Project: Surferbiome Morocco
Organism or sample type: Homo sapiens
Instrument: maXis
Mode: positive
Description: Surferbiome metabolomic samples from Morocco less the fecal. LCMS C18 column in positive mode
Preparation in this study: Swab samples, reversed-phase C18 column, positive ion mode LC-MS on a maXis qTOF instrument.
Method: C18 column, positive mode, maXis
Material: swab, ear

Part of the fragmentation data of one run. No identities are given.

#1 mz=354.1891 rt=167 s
88.1160 11
95.0872 13
131.1104 11
134.0468 9
136.0753 17
153.0926 10
156.0408 12
157.1104 10
165.0923 10
172.1194 11
173.1197 11
183.1131 10
185.0605 12
193.1189 10
201.1092 13
202.1191 10
209.0833 10
214.8049 10
221.0557 11
299.1323 11
317.1670 12
317.2572 11
320.1937 19
323.6736 10
330.1325 12
336.1819 18
339.1621 10
354.1905 100

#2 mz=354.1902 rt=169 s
80.1124 11
87.0481 12
95.0842 10
119.0867 10
131.1192 10
137.0936 12
153.0628 17
165.0500 12
178.0536 12
181.0860 11
198.1544 11
211.1148 10
245.1499 12
255.1025 11
262.9839 12
267.0908 11
267.1428 10
269.0861 10
273.9406 10
274.3060 10
279.1573 17
285.1680 12
311.1927 11
319.1592 13
321.1786 11
335.1772 14
337.2137 11
354.1881 100

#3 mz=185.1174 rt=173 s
85.0657 55
90.9507 25
93.0674 29
94.0751 27
96.0813 24
97.0620 28
107.0841 50
109.0698 28
111.0810 25
114.0665 25
125.0629 25
127.0404 33
127.1188 29
139.1149 50
141.0242 25
142.0862 26
149.0989 37
150.1086 35
151.1162 26
167.1091 28
167.1126 31
168.1239 28
169.0195 30
169.1190 30
173.0675 25
174.0872 30
183.0863 29
185.1162 100

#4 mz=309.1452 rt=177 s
93.0701 13
97.0633 8
107.0873 19
109.0693 13
121.0414 9
123.0792 8
125.0593 8
127.0749 10
133.0984 8
134.0929 8
137.0556 8
139.0526 32
169.0866 11
179.1002 10
183.0974 8
189.1220 21
205.1723 8
207.0331 8
209.1437 8
258.8831 9
271.1577 11
276.1693 8
291.1315 11
291.1630 8
291.1925 10
307.0996 10
307.1492 20
309.1467 100

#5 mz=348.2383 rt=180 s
104.0602 35
105.0691 38
107.0811 53
137.0952 57
143.1036 57
148.1194 40
165.0908 43
179.1136 35
184.1368 35
185.1214 43
195.1001 36
196.0807 35
209.1159 52
210.1240 36
229.1051 35
237.1834 63
238.1843 56
265.1838 41
275.1891 36
293.1729 56
294.2052 57
296.1828 39
311.1225 47
311.1500 36
311.1846 88
312.2197 100
313.2139 50
331.2026 44

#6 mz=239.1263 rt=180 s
96.0929 40
99.0442 42
105.0298 43
109.0622 50
109.1039 73
110.0639 79
113.0983 38
123.0832 100
137.0836 39
153.0283 44
153.0923 46
155.1109 38
161.0721 37
163.0763 63
164.0834 38
165.0653 46
167.1123 43
169.1047 51
177.0761 41
181.0835 40
188.0310 50
197.1232 44
205.0838 46
208.0871 46
213.1387 49
221.1275 80
222.1504 40
229.1081 43

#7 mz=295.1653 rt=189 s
83.0896 12
95.0846 16
99.0480 11
99.0816 14
121.0402 22
123.0841 15
127.0765 12
148.1177 10
149.0984 11
159.1141 16
161.1258 19
162.1003 10
164.0678 10
165.0164 11
177.0915 12
191.1126 13
200.0953 14
203.1438 17
209.1133 12
211.1339 11
235.0971 15
258.1411 16
261.1621 12
277.1522 67
278.1649 17
279.1276 12
279.1574 14
295.1628 100

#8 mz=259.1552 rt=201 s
81.0724 36
95.0840 42
97.0638 40
105.0805 37
121.1025 58
122.1035 40
123.1199 44
133.1069 68
139.1156 38
140.1612 40
149.0944 86
152.0509 45
152.1122 41
153.0969 39
173.8395 36
178.0506 43
180.0670 41
183.1451 38
187.1295 52
189.1199 47
190.0999 37
207.1484 44
223.1321 60
241.1050 43
242.1717 72
243.1563 100
253.2204 42
259.1521 96

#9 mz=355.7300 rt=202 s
87.0461 59
116.0451 43
123.1173 36
133.0866 100
140.0765 41
147.0979 37
153.1240 36
155.1017 56
163.0746 61
163.1067 37
171.0879 39
177.1096 60
207.1490 36
221.1458 47
228.1308 40
232.1266 36
233.1272 56
266.0776 41
276.0929 36
303.1597 53
321.2246 61
322.1668 44
322.2004 41
323.1912 47
337.1595 42
337.2142 48
338.2011 63
340.2119 89

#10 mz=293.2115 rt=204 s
111.0820 41
119.0260 45
121.0987 52
123.0809 53
149.0978 70
153.0957 51
154.0926 53
155.1160 41
159.1152 50
173.0963 47
175.0766 42
175.1507 60
182.1407 41
193.0775 42
193.1277 58
195.0993 53
205.1268 48
208.1330 41
209.1135 45
211.1380 73
231.1559 71
246.0659 44
259.1676 79
275.0902 41
275.2005 100
277.1490 91
277.1800 43
293.2085 59

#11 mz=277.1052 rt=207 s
99.0779 19
107.0915 18
111.0778 20
117.0713 21
123.0810 20
124.1021 20
127.0785 19
151.1089 23
155.1234 18
162.1438 23
163.0716 20
177.1555 20
198.0762 26
199.0931 20
221.0647 22
221.0884 18
221.1131 20
226.0852 23
234.1852 22
241.0463 21
241.1457 20
241.1894 18
243.0163 19
244.1022 21
253.7813 20
258.1321 22
261.1488 45
277.1024 100

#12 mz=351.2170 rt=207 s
92.0575 32
93.0699 34
95.0862 83
97.0385 30
125.0578 32
125.0918 33
129.0943 35
151.0771 43
153.0973 60
165.0858 34
177.1260 37
189.0951 31
193.1261 31
207.1058 30
229.1775 31
237.1271 30
265.1419 32
277.2211 36
280.2014 29
284.1988 32
297.1606 68
307.1974 37
315.1808 38
331.2070 31
332.2126 36
333.2080 29
334.2052 37
349.2068 100

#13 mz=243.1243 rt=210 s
77.9633 10
90.0562 15
93.0679 17
95.0872 15
99.0102 12
100.0121 9
111.0820 15
121.0647 14
123.1178 17
133.1021 23
135.1424 10
143.1165 11
151.1121 17
155.1110 14
161.0966 29
167.1432 12
171.0776 11
179.1065 24
179.1509 9
181.0638 10
189.0932 23
190.1195 10
197.1185 13
207.1043 21
209.1496 11
225.1129 100
230.0933 10
243.1212 83

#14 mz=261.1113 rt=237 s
93.0692 16
99.0462 16
119.1279 16
127.1165 18
131.0577 16
161.0948 13
161.1377 18
169.1176 14
183.0997 18
190.1029 18
195.1547 16
197.1203 13
197.1542 13
201.0190 22
201.1318 13
207.1418 14
207.1761 14
209.1581 13
224.1135 16
225.1493 33
227.1294 26
227.1645 31
231.1135 16
242.1616 14
243.1308 13
248.1158 14
254.1201 18
261.1086 100

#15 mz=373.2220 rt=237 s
82.0960 17
95.0460 17
97.1012 20
99.1075 19
121.1106 17
125.1014 19
151.0457 19
151.0795 26
161.0166 18
163.1115 30
167.1067 26
171.1006 39
179.1188 17
183.1007 22
201.0923 18
211.0927 19
225.1205 17
278.0755 17
315.1186 17
316.9776 21
335.2213 26
337.1969 18
339.2241 22
355.2010 22
357.1950 35
371.2065 17
371.2334 23
373.2181 100

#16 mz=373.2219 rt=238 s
99.0085 52
102.0662 54
107.0822 62
109.0650 65
111.0840 61
119.0888 86
123.0803 61
137.0300 55
140.1095 55
161.9942 52
165.0896 87
179.1134 75
183.1013 67
193.1215 100
201.1139 70
207.0984 55
223.1665 81
226.1177 62
248.1375 63
254.1135 55
299.1665 58
303.2342 55
311.1924 60
341.1913 67
355.2098 64
359.1408 61
371.2632 62
373.2229 79

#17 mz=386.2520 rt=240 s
107.0852 22
111.0809 32
151.1063 29
185.0767 24
189.1084 27
197.1183 26
199.1000 26
209.1150 25
216.1033 19
217.0717 26
235.1686 34
273.1799 22
277.2205 24
289.1723 23
333.2379 28
334.1988 19
335.2051 28
350.2245 25
351.2204 100
352.2211 37
352.2427 38
354.2402 18
369.2432 27
369.2718 26
371.1996 60
371.2308 19
371.2834 21
386.2511 39

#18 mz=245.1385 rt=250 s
95.0861 28
97.0678 21
99.0422 29
111.1134 22
121.1084 24
124.0909 22
125.0583 24
145.0852 23
152.1124 23
161.0645 29
171.0968 41
183.1400 24
187.1569 21
189.1079 22
190.1166 24
201.1290 22
208.1731 25
209.1178 24
209.1483 24
210.1598 22
211.1292 22
211.1668 24
223.0939 30
226.1418 23
226.1801 44
229.2074 25
231.0893 30
245.1392 100

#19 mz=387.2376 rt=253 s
98.1066 37
105.0317 31
111.0687 30
125.0954 45
128.1022 29
138.1328 38
141.0842 38
143.1039 46
147.1082 48
153.0964 29
163.0749 53
164.1189 30
165.0899 32
171.0996 28
175.1490 43
179.1053 30
183.1016 42
235.0750 28
244.1018 30
256.1138 29
267.1682 31
350.1796 32
352.2518 52
353.2411 28
368.2391 52
369.3235 29
371.2078 50
387.2373 100

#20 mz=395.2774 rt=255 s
85.0637 62
86.0714 61
93.0748 65
109.0626 75
111.0765 90
118.0884 59
123.0807 58
135.0820 95
153.0921 89
163.1054 75
165.0911 63
167.0786 59
189.1115 84
205.1263 73
208.1153 59
209.0799 100
209.1166 75
211.1335 88
245.1400 81
264.1613 60
295.2349 99
340.1911 61
357.2251 58
375.2132 59
377.2654 63
377.3375 68
379.2403 91
393.2153 87

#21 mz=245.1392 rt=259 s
97.0999 31
108.0563 34
109.1045 28
114.0855 26
121.1018 32
125.0977 44
131.0030 35
141.0902 34
143.1021 32
157.0929 34
167.0993 28
171.1035 43
172.0958 33
189.1134 49
199.0900 25
201.0950 35
203.1582 36
209.1579 52
211.1378 40
216.1676 35
226.1765 26
227.1225 34
227.1772 25
228.1352 27
229.1350 68
234.1211 39
234.2428 37
245.1401 100

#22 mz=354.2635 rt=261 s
83.0861 50
95.0512 53
95.0882 99
125.0916 86
133.1002 56
165.0901 84
172.1167 58
173.0987 53
176.1144 51
179.1108 68
181.1011 55
187.1596 62
189.0190 50
208.1529 52
217.1918 56
223.1253 52
235.1336 66
243.2154 74
254.1691 60
261.2214 83
283.2141 65
298.6717 53
321.1695 83
321.2033 62
336.2542 100
337.2071 77
337.2439 71
354.2610 75

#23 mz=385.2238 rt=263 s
99.0445 100
101.0611 56
123.1227 46
125.0977 74
129.9288 41
149.0936 47
163.1108 51
165.1258 46
171.1074 43
183.1086 52
183.1397 55
207.1020 41
213.1140 51
227.1328 85
228.1729 43
275.2041 49
277.2159 45
309.2125 41
329.2238 41
331.2017 48
349.1989 55
349.2194 45
351.1682 44
351.2101 53
365.1898 46
367.2118 88
383.2073 64
385.2204 70

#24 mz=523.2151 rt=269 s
113.0594 17
175.1211 13
196.1139 12
201.1369 11
205.1636 14
216.1383 16
219.1268 12
223.1383 11
224.0787 11
265.1804 15
283.1260 17
310.2008 11
317.1827 11
320.1992 11
343.2727 12
344.1519 14
381.1960 17
387.2162 12
403.1702 35
463.2000 32
464.1986 16
489.2649 13
504.3017 14
520.2984 11
520.3498 14
521.2916 22
521.3373 21
523.2134 100

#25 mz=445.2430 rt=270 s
95.0870 22
107.0841 29
125.0958 26
132.1023 32
137.0966 50
143.1028 27
147.0818 22
149.0592 81
155.1075 28
159.0658 28
163.0744 25
167.1046 34
179.1076 21
185.1190 25
189.1136 36
227.1284 71
239.1301 56
245.1364 46
351.1406 40
409.2582 31
411.2472 29
425.2219 20
425.2528 21
427.2246 100
428.1920 28
428.2262 24
429.2450 39
443.2775 26

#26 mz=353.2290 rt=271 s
88.0544 16
105.0746 16
109.0699 17
131.0850 18
136.0915 19
149.0604 17
166.1320 17
187.1134 16
213.1038 19
213.1967 16
217.1216 16
231.1346 17
235.1586 17
236.1086 18
264.1553 20
270.2198 17
276.2122 16
289.2072 17
294.9319 16
315.0304 19
323.1695 17
335.1432 16
335.1906 28
337.1941 28
337.2321 19
343.1571 17
351.2158 34
353.2333 100

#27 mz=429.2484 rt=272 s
101.0645 29
109.1025 22
121.1013 24
123.1160 32
125.0963 33
127.0754 33
149.0599 26
171.1010 25
183.0997 26
189.1049 32
213.1142 23
223.1371 25
225.1146 34
227.1292 47
241.1472 24
245.1374 22
251.1704 26
331.7166 26
337.3085 23
370.1343 23
376.2615 31
377.2585 32
379.2711 25
395.2455 36
395.2789 45
411.2409 22
413.2686 32
429.2500 100

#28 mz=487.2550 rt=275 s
125.0984 26
153.0913 21
171.1042 33
179.1402 13
183.1007 15
186.9449 13
207.1020 14
225.1071 16
227.1294 78
228.1317 23
233.1294 17
245.1375 79
275.1467 13
281.1354 13
299.1494 48
300.1557 15
339.0890 13
341.1911 14
433.3194 22
451.2205 13
453.2821 15
467.2130 13
469.2435 100
469.3178 13
470.2576 27
485.1247 78
485.2009 28
485.2818 16

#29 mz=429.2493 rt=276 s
121.1035 35
139.1149 67
160.1273 29
163.0765 30
183.1400 35
197.1259 30
199.1222 30
201.1374 33
206.1330 31
207.1331 31
227.1264 32
235.1534 37
239.1590 32
241.1407 35
243.1655 30
247.1178 34
250.1427 33
257.1618 29
377.2767 37
393.2656 33
395.2427 63
395.2807 69
412.2426 37
413.2547 71
414.2579 39
427.2382 28
427.3889 28
429.2532 100

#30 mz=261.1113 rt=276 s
97.0599 23
109.0339 20
120.0823 17
137.0556 21
139.0996 14
149.0970 14
150.1377 12
157.1228 16
169.0504 12
181.8161 21
191.1459 13
201.0556 11
203.1186 16
208.1702 14
209.0430 13
215.1429 17
220.0902 11
221.0901 16
226.2015 14
233.1184 25
235.1656 16
243.1060 14
243.1773 11
245.1589 14
245.1672 13
246.1812 16
259.2189 12
261.1098 100

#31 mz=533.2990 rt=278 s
99.0442 42
105.0624 35
109.0630 35
112.1110 34
125.0973 50
135.1186 63
167.1076 48
171.1036 100
217.1180 43
227.1216 65
237.1484 38
245.1425 64
249.1456 40
296.0665 33
340.1368 34
355.2022 39
369.2347 33
373.1828 37
379.2475 40
387.2408 51
417.2266 37
495.3202 44
498.2766 33
499.2707 33
515.2935 39
517.3292 42
530.3110 33
531.2933 82

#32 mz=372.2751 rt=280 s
76.0392 36
83.0517 35
104.0699 40
109.1004 34
113.0943 31
139.1132 37
149.1310 53
157.0631 37
163.0892 37
167.1065 63
169.0909 32
197.1175 34
200.1322 35
209.1527 33
244.1704 45
261.2200 52
277.1249 33
279.2294 68
280.2380 55
297.2374 37
336.2558 96
338.2721 37
349.1674 32
353.2243 36
354.2643 60
355.2035 48
355.2591 100
370.2605 40

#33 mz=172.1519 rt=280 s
100.0836 13
107.0883 9
108.0915 12
111.0442 9
114.0908 23
115.0815 10
122.0949 10
122.1146 7
125.0961 11
127.1142 9
128.1072 18
128.1316 8
140.1073 11
142.1245 16
143.1281 12
154.1264 16
155.0367 5
155.1060 25
155.1233 6
156.1351 9
157.0157 3
157.1304 7
161.0671 11
161.1276 8
168.1364 11
168.9961 9
170.1533 8
172.1513 100

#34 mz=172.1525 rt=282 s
95.0473 20
95.9682 13
97.9708 18
107.0893 16
109.1045 17
111.0840 21
114.0894 20
115.0943 21
122.0861 23
125.0950 16
128.1055 69
128.1226 17
129.0671 20
129.1055 15
130.1149 8
142.1223 43
143.1188 15
148.0333 15
153.0923 8
153.8261 19
155.0713 16
155.1134 14
156.1401 14
157.1378 5
172.1536 100

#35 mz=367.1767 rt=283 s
95.0860 11
105.0343 61
106.0368 8
113.0591 6
149.0593 69
150.0661 19
151.0647 6
162.9733 10
181.1331 7
183.1021 11
193.1298 7
201.1136 100
201.1431 21
202.1125 9
211.0903 8
213.0369 7
235.1289 12
235.1716 7
245.1389 16
262.2233 7
290.1511 9
293.1148 6
349.1925 8
361.1857 7
365.1375 17
365.1977 16
365.2725 10
365.2989 7

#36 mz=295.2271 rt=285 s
97.0677 34
99.0432 34
105.0684 60
123.0783 36
123.1162 71
125.0936 35
127.0940 38
135.1160 34
137.0940 48
139.1065 33
147.1131 52
149.0605 33
149.1139 38
157.0854 41
171.0984 36
181.0502 35
193.7768 35
219.2239 35
233.1093 34
235.7360 35
254.1167 33
258.1541 36
259.2101 49
276.1394 76
277.2142 100
279.2016 62
279.2321 69
284.1414 42

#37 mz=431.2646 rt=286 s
95.0466 12
113.0580 14
124.8738 12
125.0990 17
135.1159 15
151.1113 16
157.1053 13
171.1065 31
187.1339 12
189.1086 19
189.1501 10
226.2343 10
227.1288 63
228.1330 12
243.1587 31
244.1578 12
245.1367 48
246.1425 14
249.1833 10
292.1286 10
321.2459 10
395.2633 13
413.2533 100
414.2603 21
415.2333 16
415.2754 16
429.2756 12
431.2614 11

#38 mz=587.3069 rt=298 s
107.0523 19
143.1116 21
153.0899 26
155.1001 25
171.0993 32
173.0905 22
179.1062 27
181.1296 19
183.0962 28
189.1165 20
199.1024 26
213.1176 20
227.1283 58
395.2218 21
398.2254 20
399.2001 20
399.2470 28
413.2157 32
415.2312 23
454.2571 19
535.3262 25
551.3024 19
551.4022 27
553.3248 20
569.2953 58
571.3502 26
584.3115 100
585.3136 43

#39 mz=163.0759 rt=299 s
85.0398 38
97.9904 39
105.0353 98
126.1007 37
150.0620 47
163.0738 100

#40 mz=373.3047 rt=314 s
125.1336 6
127.1063 8
145.1063 6
145.1255 6
149.0589 9
155.0857 7
170.1191 6
187.1352 5
193.1239 5
201.1533 11
212.1177 6
213.1163 9
217.0946 6
231.1259 19
254.2484 100
255.2535 29
256.2514 9
291.1935 5
293.1550 6
337.2367 5
343.7014 5
354.2704 8
355.2144 6
356.2150 5
357.2236 16
371.2424 36
371.2998 7
373.3074 50

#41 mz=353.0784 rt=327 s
99.0499 14
109.0648 13
117.0687 17
119.0863 16
135.0795 15
155.1055 14
163.1342 13
176.1324 17
181.1675 15
193.1349 13
193.1542 13
196.1441 15
205.1233 16
216.1525 13
231.1702 13
231.7328 16
279.2260 14
288.2336 14
291.1951 13
291.2245 18
293.2061 13
305.2238 20
306.2354 13
319.1464 13
337.2415 25
351.1576 17
351.2100 21
353.0792 100

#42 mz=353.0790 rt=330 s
94.0718 7
105.0336 9
106.1244 7
124.0774 7
127.1139 7
135.0796 7
147.1153 7
165.0904 7
169.0862 7
183.1342 7
205.1918 7
222.1887 7
237.1019 8
264.2323 7
267.1584 8
294.2829 10
316.2077 7
317.2778 13
318.2133 9
319.2264 9
323.6765 8
330.1318 7
333.2187 8
335.2991 24
335.6704 7
336.3005 10
351.2075 7
353.0805 100

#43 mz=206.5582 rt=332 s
77.0112 10
104.9888 7
105.0331 100
106.0337 14
120.0559 8
133.0816 8
148.0814 8
151.0450 8
160.9938 38
161.1046 12
161.9901 7
163.9507 6
163.9812 8
165.0470 9
165.0777 10
171.1034 7
179.0030 37
179.0387 10
179.0706 9
186.1625 10
187.1158 9
195.0155 8
195.0476 26
196.0357 9
196.9441 9
197.0119 30
198.0197 11
204.0595 11

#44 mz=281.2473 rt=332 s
81.0700 97
89.0645 59
91.0491 70
95.0873 90
97.1017 56
107.0862 100
111.1145 61
123.0807 94
133.1028 60
137.0973 66
151.1452 53
152.1121 55
196.0607 62
206.0841 77
206.2125 50
207.1127 59
207.1814 66
209.1289 70
222.2391 55
225.1827 56
235.2140 65
245.1525 58
245.2283 96
247.1719 62
263.2418 74
264.1999 57
265.0149 59
265.2128 53

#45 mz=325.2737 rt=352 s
95.0879 29
107.0933 33
110.9896 38
117.0582 31
117.0904 32
121.1061 40
123.1161 28
129.0670 28
133.1014 30
136.0821 38
137.0005 58
137.0951 28
143.1067 28
147.1371 39
156.9885 64
178.0825 28
205.2262 39
213.0470 80
223.0717 47
225.1919 31
235.1563 36
247.1863 28
251.0699 48
270.1205 61
307.2647 100
311.9748 29
323.1918 98
325.2690 68

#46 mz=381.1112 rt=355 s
85.0252 18
95.0899 22
105.0323 31
112.1126 21
118.0562 25
123.1159 26
133.1116 18
135.1145 19
147.0793 19
151.0769 18
155.1059 18
160.9898 24
175.1579 24
179.0043 18
197.1537 30
246.1530 20
247.9903 19
289.0989 19
291.1814 19
295.0887 18
315.1854 18
320.2988 19
339.1656 19
340.2098 21
359.2086 18
365.2737 18
379.2457 40
381.1123 100

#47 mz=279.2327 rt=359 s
81.0705 24
91.0541 18
93.0692 23
95.0851 53
97.0976 26
105.0725 23
109.1054 16
111.0827 16
119.0853 32
131.0896 17
135.1160 20
137.1304 27
147.1146 22
149.1292 21
150.1373 16
161.1301 20
163.1460 16
173.1308 34
177.1301 22
179.1409 19
184.0694 16
191.0872 30
194.1008 17
207.2018 16
233.1330 21
243.2128 31
245.2264 16
279.2325 100

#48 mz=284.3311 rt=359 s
93.0768 8
109.0993 6
113.0686 7
122.1059 6
133.1081 7
135.1169 6
137.0999 6
141.1044 7
153.0923 8
155.0812 6
161.1049 7
167.1465 7
175.1028 6
181.0182 6
185.1065 7
207.1692 7
219.1946 8
224.1403 7
233.1870 7
238.9672 6
241.1078 6
242.2858 11
249.1784 7
264.0875 8
265.2202 16
267.2040 6
269.2144 10
284.3324 100

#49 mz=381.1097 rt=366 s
81.0727 10
93.0594 8
95.0917 8
97.1009 7
121.0578 9
133.0563 6
139.1157 8
149.0967 9
149.1331 7
188.9175 7
199.2019 7
211.1518 8
248.2311 11
251.1925 8
254.2082 6
263.1412 8
266.1358 7
289.1830 8
293.1245 8
304.2281 8
319.1111 8
325.2126 6
328.2166 10
361.2395 7
363.2647 7
365.2639 8
379.1504 9
381.1125 100

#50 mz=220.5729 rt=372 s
95.0861 30
105.0326 100
107.0831 19
110.1056 23
119.0866 36
123.1162 28
133.0979 26
135.0499 21
143.0117 22
151.1137 35
163.0756 23
165.0167 31
166.1704 33
168.1804 27
178.0614 29
178.1225 35
179.0058 34
179.1082 43
191.1376 31
192.0126 30
196.0388 23
197.0127 36
198.1040 19
205.1523 28
209.0706 33
215.0223 33
217.0835 24
219.0356 30

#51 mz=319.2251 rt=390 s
90.0221 5
95.0857 6
104.0215 5
133.1046 6
135.0405 6
135.1121 5
151.0986 7
159.1024 6
164.1723 5
183.0752 7
191.1759 5
199.1208 6
200.1460 5
212.2454 5
218.1272 6
220.1696 7
221.8838 6
247.2475 6
261.1619 6
271.3372 4
278.1912 4
285.2832 6
299.1629 5
299.2420 5
302.2564 5
303.1129 4
303.2686 5
319.2231 100
